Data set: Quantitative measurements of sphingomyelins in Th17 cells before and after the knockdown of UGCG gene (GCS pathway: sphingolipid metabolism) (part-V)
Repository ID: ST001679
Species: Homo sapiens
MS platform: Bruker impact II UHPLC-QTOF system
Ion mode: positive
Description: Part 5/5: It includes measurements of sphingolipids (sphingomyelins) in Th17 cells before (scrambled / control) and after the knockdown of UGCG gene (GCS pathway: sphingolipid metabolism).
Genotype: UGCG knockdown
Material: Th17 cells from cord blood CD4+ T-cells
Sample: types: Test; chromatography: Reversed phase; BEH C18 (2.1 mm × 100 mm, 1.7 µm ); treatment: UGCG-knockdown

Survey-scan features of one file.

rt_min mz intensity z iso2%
10.26 453.195 9.2e2 - -
10.26 585.474 7.3e2 - -
10.28 492.400 6.8e2 - -
10.28 941.845 7.2e2 1 -
10.29 236.914 1.4e3 - -
10.29 221.860 8.1e2 - -
10.29 245.900 7.7e2 - -
10.30 957.818 2.5e3 1 40
10.31 936.889 1.7e3 1 31
10.31 587.364 9.4e2 - -
10.32 194.884 1.8e3 - -
10.35 449.860 7.3e2 - -
10.42 716.434 8.1e2 - -
10.42 217.103 7.0e2 - -
10.44 376.940 6.8e2 - -
10.44 971.834 9.9e2 1 -
10.44 413.305 7.5e2 - -
10.45 269.965 9.1e2 - -
10.46 287.022 2.7e3 - -
10.49 580.414 7.9e2 - -
10.49 434.383 7.7e2 - -
10.49 601.468 8.0e2 - -
10.53 694.462 7.5e2 - -
10.53 497.422 7.0e2 - -
10.54 829.419 8.1e2 - -
10.54 268.921 7.0e2 - -
10.55 498.899 6.9e2 - -
10.56 382.040 8.5e2 - -
10.56 513.320 8.5e2 - -
10.56 557.346 7.2e2 - -
10.57 412.225 6.9e2 - -
10.58 371.257 9.4e2 - -
10.58 405.348 6.9e2 - -
10.59 289.255 9.2e2 - -
10.60 535.333 7.1e2 - -
10.60 277.877 7.0e2 - -
10.60 488.356 1.2e3 - -
10.62 289.038 7.2e2 - -
10.62 268.958 6.9e2 - -
10.63 1113.906 6.9e2 - -
10.65 424.211 9.1e2 - -
10.66 678.473 2.7e3 - -
10.66 341.840 2.0e3 - -
10.66 357.345 7.3e2 - -
10.66 586.223 7.0e2 - -
10.67 288.218 9.6e2 - -
10.69 323.986 6.9e2 - -
10.70 333.280 9.5e2 - -
10.71 686.436 7.4e2 - -
10.73 725.518 7.0e2 - -
10.74 429.279 1.2e3 - -
10.75 363.308 1.4e3 - -
10.75 245.900 8.4e2 - -
10.77 502.371 1.3e3 - -
10.77 246.875 7.2e2 - -
10.79 736.572 8.2e2 - -
10.80 964.919 8.5e2 1 -
10.81 725.553 6.9e2 - -
10.81 985.849 1.4e3 1 40
10.84 239.147 1.1e3 - -
10.84 244.900 7.1e2 - -
10.85 896.402 1.6e3 - -
10.86 328.383 6.8e2 - -
10.87 280.161 7.3e2 - -
10.88 579.360 7.9e2 - -
10.88 597.140 7.6e2 - -
10.89 514.873 1.0e3 - -
10.89 337.042 7.5e2 - -
10.90 449.860 7.5e2 - -
10.90 541.448 7.0e2 - -
10.92 611.155 7.4e2 - -
10.92 535.333 6.9e2 - -
10.94 383.109 7.1e2 - -
10.96 371.315 7.0e2 - -
10.97 475.317 9.0e2 - -
10.97 347.313 8.4e2 - -
10.97 405.349 7.2e2 - -
10.98 224.889 1.6e3 - -
10.98 413.305 7.0e2 - -
11.01 880.129 8.0e2 - -
11.02 471.206 7.8e2 - -
11.02 382.344 7.2e2 - -
11.03 320.823 8.1e2 - -
11.04 708.489 7.4e2 - -
11.04 339.919 6.9e2 - -
11.07 773.265 6.8e2 - -
11.08 371.239 7.3e2 - -
11.10 371.314 7.4e2 - -
11.16 245.901 7.6e2 - -
11.16 317.303 6.8e2 - -
11.17 345.836 1.5e3 - -
11.17 609.379 8.6e2 - -
11.17 703.506 6.8e2 - -
11.18 442.336 7.7e2 - -
11.18 660.485 7.1e2 - -
11.19 238.085 7.5e2 - -
11.19 383.276 1.0e3 - -
11.20 228.267 9.2e2 - -
11.20 483.378 7.5e2 - -
11.22 572.433 8.7e2 - -
11.22 477.303 7.0e2 - -
11.23 259.914 8.7e2 - -
11.23 308.050 8.3e2 - -
11.23 553.367 7.9e2 - -
11.23 541.448 7.2e2 - -
11.24 812.442 1.6e3 1 -
11.24 547.400 7.4e2 - -
11.24 419.314 7.4e2 - -
11.24 558.418 7.2e2 - -
11.27 297.239 8.6e2 - -
11.27 564.356 8.0e2 - -
11.28 773.266 7.4e2 - -
11.30 242.879 1.5e3 - -
11.30 571.427 8.5e2 - -
11.30 528.408 7.5e2 - -
11.30 371.257 7.4e2 - -
11.31 399.323 8.4e2 - -
11.31 484.382 7.7e2 - -
11.33 451.220 8.6e2 - -
11.33 380.875 7.0e2 - -
11.34 368.218 9.1e2 - -
11.35 408.366 9.8e2 - -
11.36 326.207 8.1e2 - -
11.36 694.463 7.2e2 - -
11.36 446.375 8.8e2 - -
11.37 445.118 9.3e2 - -
11.37 347.313 7.3e2 - -
11.37 537.391 6.8e2 - -
11.38 468.387 2.6e3 - -
11.38 344.226 1.1e3 - -
11.38 553.367 7.7e2 - -
11.38 515.410 7.0e2 - -
11.39 513.320 7.1e2 - -
11.40 720.550 7.1e2 - -
11.41 628.497 1.1e3 - -
11.41 821.600 8.0e2 - -
11.43 291.054 1.1e3 - -
11.43 461.877 8.2e2 - -
11.44 880.429 1.1e3 - -
11.45 412.305 2.5e3 - -
11.45 359.296 2.3e3 - -
11.46 280.161 6.9e2 - -
11.46 268.921 7.5e2 - -
11.47 558.416 7.4e2 - -
11.48 281.903 8.5e2 - -
11.52 214.251 9.8e2 - -
11.52 323.986 7.4e2 - -
11.52 289.037 7.7e2 - -
11.54 371.314 8.3e2 - -
11.57 485.299 6.9e2 - -
11.58 449.861 7.8e2 - -
11.58 681.492 7.1e2 - -
11.60 694.462 7.3e2 - -
11.60 308.037 7.0e2 - -
11.61 611.191 1.0e3 - -
11.63 325.319 8.3e2 - -
11.63 897.405 1.1e3 - -
11.64 725.518 8.1e2 - -
11.65 269.964 7.1e2 - -
11.67 508.297 1.2e3 - -
11.67 246.875 8.2e2 - -
11.67 288.025 8.2e2 - -
11.68 447.395 1.2e3 - -
11.68 520.330 9.7e2 - -
11.68 686.436 7.0e2 - -
11.71 659.510 7.2e2 - -
11.72 395.889 6.9e2 - -
11.74 212.895 4.2e3 - -
11.75 706.588 7.0e2 - -
11.76 760.460 7.5e2 - -
11.78 289.038 7.2e2 - -
11.79 811.557 7.1e2 - -
11.79 470.418 7.6e2 - -
11.79 601.468 7.0e2 - -
11.81 226.104 8.8e2 - -
11.82 535.333 8.2e2 - -
11.84 923.740 7.1e2 - -
11.85 736.573 7.6e2 - -
11.87 333.280 8.4e2 - -
11.88 513.320 7.6e2 - -
11.92 268.958 7.3e2 - -
11.94 681.491 8.0e2 - -
11.96 216.017 7.2e2 - -
11.98 419.312 7.4e2 - -
12.01 328.383 8.6e2 - -
12.01 587.364 8.0e2 - -
12.01 357.346 6.9e2 - -
12.06 453.396 7.1e2 - -
12.07 451.221 9.2e2 - -
12.08 339.919 7.8e2 - -
12.08 219.863 6.9e2 - -
12.08 280.161 6.8e2 - -
12.09 458.318 8.0e2 - -
12.09 759.536 6.9e2 - -
12.11 828.416 1.2e3 - -
12.11 297.239 7.9e2 - -
12.11 276.195 7.4e2 - -
12.11 325.319 7.3e2 - -
12.11 611.155 7.1e2 - -
12.13 347.313 7.0e2 - -
